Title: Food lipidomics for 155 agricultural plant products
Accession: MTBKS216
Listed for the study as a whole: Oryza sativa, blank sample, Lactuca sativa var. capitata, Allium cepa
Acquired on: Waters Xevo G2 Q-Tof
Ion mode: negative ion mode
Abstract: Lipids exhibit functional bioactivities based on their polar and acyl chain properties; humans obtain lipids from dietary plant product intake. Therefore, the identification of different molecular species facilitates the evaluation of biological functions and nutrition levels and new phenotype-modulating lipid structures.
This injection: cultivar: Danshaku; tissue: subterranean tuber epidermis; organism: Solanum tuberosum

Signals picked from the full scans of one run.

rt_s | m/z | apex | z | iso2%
138 | 107.023 | 2.8e2 | - | -
138 | 303.939 | 2.8e2 | - | -
139 | 223.843 | 2.6e2 | - | -
139 | 142.885 | 2.0e2 | - | -
139 | 210.945 | 1.2e2 | - | -
139 | 187.863 | 2.5e2 | - | -
140 | 120.055 | 1.8e2 | - | -
140 | 318.719 | 1.6e2 | - | -
140 | 261.894 | 2.8e2 | - | -
140 | 162.838 | 2.7e2 | - | -
140 | 263.895 | 2.1e2 | - | -
141 | 320.720 | 3.2e2 | - | -
141 | 627.359 | 2.1e2 | - | -
141 | 136.052 | 2.1e2 | - | -
142 | 107.024 | 2.2e2 | - | -
142 | 142.882 | 1.8e2 | - | -
143 | 177.901 | 1.4e2 | - | -
143 | 423.151 | 4.7e2 | - | -
144 | 396.117 | 5.1e2 | - | -
144 | 655.371 | 2.8e2 | - | -
144 | 121.041 | 3.0e2 | - | -
144 | 568.362 | 2.4e2 | - | -
144 | 624.394 | 1.3e2 | - | -
145 | 217.849 | 1.3e2 | - | -
145 | 101.934 | 2.0e2 | - | -
145 | 489.162 | 1.4e2 | - | -
146 | 406.146 | 2.6e2 | - | -
146 | 243.899 | 1.6e2 | - | -
146 | 257.819 | 3.8e2 | - | -
146 | 480.300 | 2.5e2 | - | -
146 | 153.868 | 1.8e2 | - | -
147 | 162.841 | 3.5e2 | - | -
147 | 164.840 | 1.6e2 | - | -
147 | 322.715 | 4.8e2 | - | -
147 | 187.860 | 2.4e2 | - | -
147 | 220.851 | 1.5e2 | - | -
147 | 610.368 | 3.2e2 | - | -
147 | 121.029 | 2.3e2 | - | -
148 | 199.799 | 2.4e2 | - | -
148 | 191.019 | 2.3e2 | - | -
148 | 101.937 | 3.2e2 | - | -
148 | 144.926 | 2.1e2 | - | -
148 | 243.899 | 1.8e2 | - | -
148 | 123.059 | 1.2e2 | - | -
149 | 134.894 | 2.5e2 | - | -
149 | 195.814 | 3.9e2 | - | -
149 | 320.714 | 3.4e2 | - | -
150 | 261.894 | 3.1e2 | - | -
150 | 263.887 | 2.5e2 | - | -
150 | 223.841 | 1.7e2 | - | -
150 | 162.837 | 3.2e2 | - | -
150 | 144.880 | 3.0e2 | - | -
150 | 158.975 | 5.4e2 | - | -
150 | 187.858 | 2.0e2 | - | -
150 | 297.870 | 1.8e2 | - | -
151 | 106.040 | 3.6e2 | - | -
151 | 322.721 | 2.9e2 | - | -
151 | 191.025 | 1.8e2 | - | -
151 | 107.026 | 1.7e2 | - | -
151 | 195.810 | 4.2e2 | - | -
151 | 109.042 | 3.2e2 | - | -
151 | 610.375 | 1.7e2 | - | -
151 | 137.011 | 1.2e2 | - | -
152 | 577.370 | 4.0e2 | - | -
152 | 146.966 | 2.8e2 | - | -
152 | 162.842 | 2.5e2 | - | -
152 | 134.896 | 1.8e2 | - | -
152 | 299.202 | 1.7e2 | - | -
152 | 322.713 | 3.3e2 | - | -
153 | 160.844 | 2.9e2 | - | -
153 | 191.019 | 1.5e2 | - | -
153 | 259.817 | 1.3e2 | - | -
154 | 320.721 | 5.1e2 | - | -
154 | 121.037 | 2.1e2 | - | -
154 | 144.885 | 1.3e2 | - | -
154 | 322.718 | 3.4e2 | - | -
154 | 134.033 | 2.1e2 | - | -
154 | 142.883 | 2.0e2 | - | -
154 | 144.881 | 2.0e2 | - | -
154 | 259.809 | 1.1e2 | - | -
155 | 121.044 | 2.2e2 | - | -
155 | 118.926 | 1.1e2 | - | -
155 | 130.044 | 1.1e2 | - | -
156 | 245.896 | 1.6e2 | - | -
156 | 257.820 | 5.3e2 | - | -
156 | 261.893 | 4.0e2 | - | -
156 | 142.885 | 3.8e2 | - | -
157 | 142.883 | 3.3e2 | - | -
157 | 223.839 | 1.6e2 | - | -
157 | 259.816 | 2.4e2 | - | -
157 | 263.887 | 3.6e2 | - | -
157 | 136.051 | 2.1e2 | - | -
157 | 160.838 | 2.1e2 | - | -
157 | 101.936 | 1.2e2 | - | -
158 | 261.889 | 3.7e2 | - | -
158 | 320.710 | 4.2e2 | - | -
158 | 146.963 | 3.2e2 | - | -
158 | 107.023 | 1.9e2 | - | -
158 | 141.870 | 1.8e2 | - | -
159 | 144.921 | 2.6e2 | - | -
